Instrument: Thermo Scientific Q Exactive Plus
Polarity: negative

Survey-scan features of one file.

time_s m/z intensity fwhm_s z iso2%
668 453.6006 1.0e5 5 - -
668 407.5482 9.5e4 5 - -
668 432.2421 9.1e4 7 - -
668 445.1139 9.2e5 3 1 -
668 625.3592 2.6e5 3 1 -
668 101.0244 1.8e5 142 - -
668 514.2777 1.6e5 7 1 -
668 465.2383 1.1e5 6 - -
668 548.2083 1.0e5 5 1 -
669 524.2687 2.2e5 3 1 -
669 543.2550 1.2e5 7 1 -
670 89.0244 7.9e5 5 - -
670 529.3381 1.5e5 2 - -
670 394.2445 1.3e5 4 - -
671 879.5802 3.7e5 5 1 17
671 421.2595 2.1e5 4 1 -
671 467.2646 2.1e5 2 1 -
671 485.2151 1.3e5 3 1 -
671 540.3364 1.0e5 3 1 -
671 493.2238 3.9e5 3 1 -
671 556.2197 1.5e5 4 1 -
672 535.1455 5.5e5 3 1 5
672 451.2699 1.5e5 5 1 -
672 423.2752 6.7e5 3 1 6
672 519.3800 2.8e5 2 1 -
672 553.3382 1.0e5 3 1 -
672 895.5757 9.4e4 3 1 17
673 494.3123 5.6e5 3 1 6
673 101.9808 1.5e5 6 - -
673 555.2247 1.9e5 2 - -
673 477.3333 1.0e5 2 1 -
674 521.3232 6.3e5 3 1 8
674 405.2646 1.0e5 3 1 -
674 466.1982 7.1e5 3 1 -
674 508.3278 4.0e5 3 1 5
674 528.2634 1.5e5 3 1 -
674 731.3858 1.3e5 3 1 -
674 227.1290 1.1e5 3 - -
675 397.2053 7.0e5 4 1 4
675 530.3332 2.6e5 3 1 -
675 552.3542 2.1e5 3 1 -
675 101.9808 1.9e5 7 - -
675 467.3360 1.6e5 3 1 -
675 581.3307 1.0e5 3 1 -
675 129.9757 9.5e4 12 - -
676 336.1596 4.5e5 4 2 -
676 613.3589 2.2e5 2 1 8
676 379.0434 2.9e5 3 1 -
676 576.4014 1.1e5 2 1 -
677 467.2646 1.2e5 5 - -
677 257.1759 5.6e5 3 1 -
677 499.3275 1.7e5 3 - -
677 643.3694 1.5e5 3 1 -
678 420.2425 5.8e5 3 1 -
678 509.2188 3.7e5 3 1 -
678 553.3381 1.1e6 3 1 -
678 469.2805 1.0e6 3 1 -
678 481.3167 3.1e5 6 1 -
678 470.2210 2.7e5 4 1 -
678 585.2716 2.4e5 4 1 -
678 506.3121 1.3e5 3 1 -
678 547.3864 1.1e5 3 - -
678 767.3727 1.1e5 7 1 -
678 486.2704 8.9e4 3 - -
679 397.2206 4.3e5 3 1 -
679 414.2494 3.3e5 3 1 -
679 572.3258 1.3e5 3 1 -
679 538.3204 1.3e5 3 - -
679 497.3120 1.2e5 3 1 -
679 436.2313 1.1e5 3 - -
679 429.1578 1.1e5 3 - -
679 414.2108 1.1e5 3 - -
680 392.2289 9.7e5 4 1 -
680 392.2091 2.2e5 3 1 -
680 531.2996 1.8e5 3 1 -
680 745.3647 1.7e5 2 1 -
680 365.2098 1.7e5 4 1 32
680 659.4734 9.8e4 2 - -
680 650.2993 8.7e4 3 1 -
680 89.0244 7.7e5 44 - -
680 486.0652 2.5e5 4 1 -
680 121.0293 2.3e5 19 - -
680 567.3174 1.9e5 3 1 -
680 497.3484 1.8e5 10 - -
680 508.0857 1.3e5 4 1 -
680 731.3281 1.2e5 3 1 -
680 825.1882 9.2e4 2 - -
681 469.0750 6.9e5 3 1 5
681 464.0832 4.5e5 3 1 -
681 501.0127 1.8e5 3 1 -
681 395.2440 1.6e5 3 1 -
681 803.2055 1.4e5 2 1 -
681 486.1039 1.1e5 3 - -
682 1073.6741 4.8e5 2 - -
682 621.2979 1.9e5 4 1 -
682 599.3192 1.4e5 3 1 -
682 636.2467 1.3e5 3 1 -
682 456.2709 1.0e5 2 - -
682 610.3593 9.0e5 3 1 -
682 604.3103 5.6e5 3 1 -
682 731.3858 4.6e5 3 1 10
682 464.1826 3.3e5 4 1 -
682 499.3279 3.0e5 3 1 -
682 416.2478 2.4e5 3 - -
682 641.3543 1.8e5 3 1 -
682 439.2818 1.3e5 5 1 17
682 643.3209 8.7e4 3 - -
683 786.4144 8.0e5 4 1 12
683 421.2593 1.7e5 8 - -
684 496.3278 3.0e5 3 1 -
684 443.2110 1.0e5 7 - -
684 421.1302 3.6e5 4 1 -
684 572.3256 3.0e5 4 1 -
684 613.3589 2.5e5 4 1 -
685 469.2805 1.0e6 3 1 -
685 605.2975 1.0e6 4 1 -
685 530.1304 6.5e5 3 1 -
685 481.0908 4.2e5 3 1 32
685 513.2888 1.8e5 4 1 -
685 527.3230 1.2e5 3 - -
685 607.3141 1.1e5 6 1 -
686 375.1847 8.8e5 5 1 3
686 116.9285 5.8e5 17 - -
686 745.3652 3.5e5 3 1 -
686 492.3329 2.5e5 3 1 -
686 373.2597 1.6e5 4 - -
686 483.3333 1.3e5 6 - -
686 915.4007 1.2e5 3 - -
686 197.8080 8.7e4 7 - -
687 445.1141 9.9e5 3 1 5
687 257.0822 8.5e5 4 1 -
687 301.2021 7.2e5 5 1 -
687 576.3154 1.7e5 2 - -
687 239.0926 1.3e5 4 - -
687 556.2587 8.7e4 6 1 -
688 510.2532 6.3e5 4 1 -
688 254.6232 1.6e5 4 2 -
688 555.3111 4.0e5 3 1 -
688 566.3156 2.2e5 2 1 -
688 641.3542 8.5e4 4 - -
689 583.3124 8.1e5 3 1 7
689 467.2651 3.3e5 3 1 -
689 535.3401 1.6e5 3 - -
689 416.2481 1.4e5 3 - -
690 421.2596 1.9e5 4 1 -
690 789.4504 1.1e5 4 1 -
691 637.3201 8.3e5 3 1 -
691 632.3284 7.3e5 2 1 -
691 1139.6956 6.6e5 2 - -
691 654.3492 4.5e5 3 1 -
691 527.3226 3.3e5 3 1 -
691 479.3012 2.3e5 3 1 -
691 605.3114 1.9e5 2 - -
691 483.2058 1.8e5 3 - -
691 552.1361 1.7e5 3 1 -
691 544.3129 1.6e5 3 - -
691 623.2522 1.3e5 2 1 -
691 474.2857 1.1e5 4 1 -
691 669.2573 1.0e5 2 - -
691 489.1402 5.5e5 4 1 -
691 414.2319 5.3e5 3 1 -
691 440.2765 2.1e5 2 - -
691 511.3277 2.0e5 7 1 -
691 460.1878 1.3e5 4 - -
691 415.0669 9.9e4 3 - -
692 497.3120 6.1e5 4 1 -
692 423.2868 5.1e5 3 1 3
692 615.3381 3.9e5 3 1 -
692 572.3252 2.8e5 4 1 -
692 527.2252 1.3e5 3 - -
692 462.2974 1.2e5 3 1 -
693 498.2895 1.1e6 3 1 -
693 301.1558 5.7e5 3 1 -
693 513.3433 5.4e5 4 1 -
693 587.2033 2.5e5 4 1 -
693 425.2004 1.7e5 4 - -
693 429.2426 1.5e5 6 - -
693 440.2111 2.3e5 3 1 -
693 448.3068 2.0e5 3 - -
693 420.2425 1.8e5 4 - -
693 478.3172 1.8e5 3 1 -
693 371.2915 1.5e5 2 - -
693 412.2162 1.3e5 5 1 -
693 509.3121 1.2e5 7 1 -
693 231.1602 1.0e5 3 - -
693 359.1614 9.5e4 3 - -
693 298.1449 9.2e4 4 - -
694 359.0773 1.9e5 4 1 -
694 483.3336 1.9e5 3 1 -
694 525.3068 1.1e5 4 - -
694 537.2138 1.0e5 3 - -
695 459.0934 5.8e5 4 1 -
695 533.1665 4.5e5 3 1 -
695 480.2789 2.6e5 3 1 10
695 324.2181 2.2e5 3 1 -
696 481.3170 6.7e5 4 1 -
696 503.1196 4.2e5 4 1 5
696 287.0927 2.7e5 3 1 -
696 510.3437 2.0e5 3 - -
696 570.2744 1.3e5 3 1 -
